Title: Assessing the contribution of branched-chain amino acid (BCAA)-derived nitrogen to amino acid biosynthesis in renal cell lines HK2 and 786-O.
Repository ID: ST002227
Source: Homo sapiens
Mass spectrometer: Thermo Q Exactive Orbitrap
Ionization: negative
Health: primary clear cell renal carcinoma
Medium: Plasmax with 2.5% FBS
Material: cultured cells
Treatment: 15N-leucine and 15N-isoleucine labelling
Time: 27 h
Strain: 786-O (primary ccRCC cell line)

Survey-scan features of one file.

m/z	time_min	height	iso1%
317.073	10.63	3.0e5	-
250.092	10.63	7.6e4	-
337.062	10.65	5.6e5	-
293.098	10.65	4.4e5	-
204.050	10.65	3.2e5	-
338.058	10.65	3.0e5	-
234.978	10.65	2.8e5	-
294.095	10.65	2.4e5	-
154.087	10.65	1.7e5	-
357.133	10.65	1.6e5	-
184.001	10.65	1.2e5	-
236.976	10.65	7.6e4	-
183.970	10.67	4.1e5	-
147.061	10.67	3.7e5	-
249.149	10.67	1.8e5	-
249.170	10.67	1.3e5	-
506.096	10.67	1.3e5	-
125.900	10.69	7.1e5	-
146.024	10.69	4.9e5	-
146.055	10.69	4.5e5	-
201.981	10.69	2.3e5	-
145.995	10.69	2.2e5	-
146.022	10.69	1.9e5	-
246.967	10.69	1.9e5	-
332.042	10.69	1.6e5	-
379.977	10.69	1.3e5	-
128.029	10.69	1.1e5	-
186.025	10.69	1.1e5	-
190.056	10.69	1.0e5	-
360.040	10.69	9.9e4	-
111.008	10.69	6.4e4	-
191.019	10.71	8.0e5	-
245.970	10.71	6.8e5	-
261.072	10.71	4.3e5	-
267.071	10.71	3.0e5	-
80.965	10.71	3.0e5	-
521.130	10.71	2.7e5	-
96.009	10.71	2.6e5	-
684.083	10.71	1.8e5	48
215.960	10.71	1.5e5	-
